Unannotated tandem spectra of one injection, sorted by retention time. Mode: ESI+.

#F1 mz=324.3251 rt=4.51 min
324.327 ... 100 | 321.312 ... 57 | 303.304 ... 12 | 238.170 ... 4 | 321.278 ... 3 | 289.201 ... 3 | 282.131 ... 3 | 86.096 ... 3 | 241.117 ... 1 | 184.164 ... 1

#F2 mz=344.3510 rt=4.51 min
344.349 ... 100 | 338.341 ... 91 | 321.315 ... 18 | 303.304 ... 14 | 327.074 ... 5 | 337.266 ... 3 | 149.132 ... 2 | 247.239 ... 2 | 163.149 ... 2 | 268.261 ... 2

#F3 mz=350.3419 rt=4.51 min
344.349 ... 100 | 338.340 ... 29 | 350.339 ... 22 | 321.314 ... 6 | 327.074 ... 6 | 303.307 ... 5 | 343.262 ... 2 | 338.367 ... 2 | 344.233 ... 2 | 154.121 ... 1

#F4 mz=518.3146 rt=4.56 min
518.310 ... 100 | 360.322 ... 80 | 338.342 ... 51 | 396.395 ... 21 | 198.988 ... 17 | 321.318 ... 13 | 439.279 ... 8 | 303.304 ... 7 | 439.422 ... 7 | 396.323 ... 7

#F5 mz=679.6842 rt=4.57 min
673.526 ... 100 | 679.683 ... 41 | 340.346 ... 41 | 184.072 ... 36 | 339.342 ... 30 | 341.351 ... 26 | 59.063 ... 22 | 518.311 ... 9 | 338.340 ... 9 | 322.323 ... 7

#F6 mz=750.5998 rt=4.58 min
413.265 ... 100 | 750.596 ... 17 | 679.362 ... 11 | 673.521 ... 3 | 360.324 ... 2 | 340.350 ... 2 | 679.685 ... 2 | 341.354 ... 1 | 301.141 ... 1 | 339.345 ... 1

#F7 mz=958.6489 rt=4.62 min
958.645 ... 100 | 621.310 ... 93 | 338.341 ... 11 | 321.314 ... 1 | 622.314 ... 1

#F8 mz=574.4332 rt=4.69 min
560.423 ... 100 | 574.442 ... 41 | 501.271 ... 13 | 557.338 ... 13 | 102.127 ... 10 | 399.276 ... 9 | 455.341 ... 8 | 515.319 ... 8 | 557.311 ... 7 | 473.320 ... 5

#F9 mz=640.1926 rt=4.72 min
623.317 ... 100 | 567.256 ... 21 | 511.193 ... 20 | 510.189 ... 12 | 622.316 ... 12 | 566.252 ... 7 | 455.130 ... 4 | 454.127 ... 3 | 336.182 ... 3 | 509.186 ... 2

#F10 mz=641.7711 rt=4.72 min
623.318 ... 100 | 624.320 ... 70 | 511.191 ... 67 | 510.189 ... 37 | 567.253 ... 30 | 455.129 ... 21 | 625.321 ... 17 | 454.127 ... 16 | 223.052 ... 11 | 568.258 ... 10

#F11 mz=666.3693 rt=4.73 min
666.369 ... 100 | 621.311 ... 93 | 643.293 ... 33 | 509.185 ... 8 | 565.248 ... 6 | 453.123 ... 2 | 335.177 ... 2 | 433.154 ... 2 | 279.114 ... 1 | 223.051 ... 1

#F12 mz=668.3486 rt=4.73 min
621.311 ... 100 | 666.369 ... 44 | 623.318 ... 27 | 509.185 ... 17 | 565.245 ... 9 | 433.155 ... 6 | 645.330 ... 5 | 453.122 ... 5 | 622.315 ... 4 | 279.115 ... 3

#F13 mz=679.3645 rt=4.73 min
679.365 ... 100 | 59.063 ... 12 | 621.309 ... 11 | 668.374 ... 10 | 623.316 ... 9 | 666.367 ... 4 | 645.326 ... 2 | 509.189 ... 1 | 622.314 ... 1 | 511.190 ... 1

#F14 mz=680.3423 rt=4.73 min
621.310 ... 100 | 59.062 ... 34 | 509.186 ... 16 | 623.321 ... 14 | 565.247 ... 13 | 668.375 ... 13 | 622.313 ... 8 | 666.371 ... 6 | 645.328 ... 5 | 453.120 ... 4

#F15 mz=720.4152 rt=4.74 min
680.369 ... 100 | 720.414 ... 57 | 679.362 ... 36 | 621.312 ... 25 | 509.183 ... 7 | 100.112 ... 5 | 565.248 ... 5 | 668.376 ... 2 | 623.316 ... 2 | 453.123 ... 2

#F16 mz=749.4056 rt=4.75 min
722.429 ... 100 | 621.309 ... 81 | 129.102 ... 16 | 749.406 ... 15 | 509.184 ... 8 | 565.247 ... 5 | 643.289 ... 3 | 87.056 ... 2 | 279.112 ... 2 | 433.155 ... 2

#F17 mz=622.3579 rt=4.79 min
510.190 ... 100 | 566.252 ... 70 | 509.186 ... 34 | 454.127 ... 25 | 223.052 ... 17 | 453.123 ... 15 | 279.115 ... 13 | 336.181 ... 13 | 565.248 ... 12 | 280.118 ... 11

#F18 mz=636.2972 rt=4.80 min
622.312 ... 100 | 510.188 ... 72 | 454.125 ... 32 | 223.052 ... 24 | 509.185 ... 24 | 566.252 ... 22 | 453.124 ... 19 | 279.115 ... 13 | 224.055 ... 12 | 280.118 ... 10

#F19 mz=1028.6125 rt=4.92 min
621.311 ... 100 | 638.338 ... 38 | 1028.616 ... 15 | 391.285 ... 10 | 565.249 ... 7 | 509.186 ... 4 | 622.315 ... 2 | 681.370 ... 1 | 149.024 ... 1 | 335.177 ... 1

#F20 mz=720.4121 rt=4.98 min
720.418 ... 100 | 659.266 ... 79 | 100.111 ... 9 | 659.520 ... 5 | 462.301 ... 4 | 416.313 ... 3 | 678.147 ... 3 | 659.476 ... 2 | 659.491 ... 2 | 659.399 ... 2

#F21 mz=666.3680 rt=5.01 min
621.308 ... 100 | 666.368 ... 86 | 643.293 ... 78 | 565.247 ... 15 | 509.183 ... 12 | 638.337 ... 4 | 453.119 ... 2 | 661.298 ... 2 | 535.233 ... 2 | 626.418 ... 2

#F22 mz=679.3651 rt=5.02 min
679.362 ... 100 | 621.310 ... 83 | 666.366 ... 74 | 643.292 ... 38 | 59.062 ... 19 | 509.184 ... 13 | 565.250 ... 12 | 638.338 ... 4 | 453.130 ... 4 | 335.180 ... 2

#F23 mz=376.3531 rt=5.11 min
376.357 ... 100 | 341.303 ... 33 | 293.162 ... 14 | 292.988 ... 7 | 57.075 ... 6 | 285.286 ... 4

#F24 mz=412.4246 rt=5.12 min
383.331 ... 100 | 59.061 ... 14 | 412.423 ... 14 | 376.353 ... 10 | 395.260 ... 7 | 395.269 ... 7 | 157.102 ... 4 | 271.010 ... 3 | 211.148 ... 2 | 175.140 ... 2

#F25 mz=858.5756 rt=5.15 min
858.576 ... 100 | 845.581 ... 64 | 822.506 ... 35 | 59.062 ... 8 | 688.400 ... 3 | 817.557 ... 3 | 845.647 ... 2 | 845.683 ... 2 | 604.325 ... 1 | 413.264 ... 1

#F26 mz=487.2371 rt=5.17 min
458.419 ... 100 | 417.159 ... 51 | 487.236 ... 24 | 325.308 ... 16 | 174.148 ... 6 | 165.030 ... 6 | 147.020 ... 5 | 361.095 ... 5 | 305.032 ... 3 | 228.999 ... 2

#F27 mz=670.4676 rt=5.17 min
417.159 ... 100 | 653.441 ... 64 | 670.468 ... 55 | 519.365 ... 50 | 458.420 ... 46 | 487.241 ... 39 | 385.294 ... 37 | 119.085 ... 25 | 653.474 ... 21 | 501.358 ... 20

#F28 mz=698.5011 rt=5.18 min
675.540 ... 100 | 184.072 ... 38 | 639.462 ... 4 | 616.167 ... 4 | 653.442 ... 3 | 675.420 ... 3 | 515.461 ... 3 | 519.372 ... 3 | 385.292 ... 2 | 119.085 ... 2

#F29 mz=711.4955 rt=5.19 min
698.521 ... 100 | 675.539 ... 83 | 711.501 ... 71 | 639.449 ... 12 | 515.459 ... 10 | 519.372 ... 8 | 653.431 ... 7 | 653.473 ... 7 | 656.174 ... 6 | 385.292 ... 6

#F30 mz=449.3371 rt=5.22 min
59.062 ... 100 | 413.265 ... 64 | 391.282 ... 58 | 436.343 ... 56 | 149.022 ... 49 | 449.338 ... 38 | 417.161 ... 17 | 167.032 ... 11 | 279.157 ... 7 | 167.046 ... 5

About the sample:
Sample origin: Mus musculus
Sample: time: 10 months; treatment: maternal control diet, no BPA; material: plasma
Data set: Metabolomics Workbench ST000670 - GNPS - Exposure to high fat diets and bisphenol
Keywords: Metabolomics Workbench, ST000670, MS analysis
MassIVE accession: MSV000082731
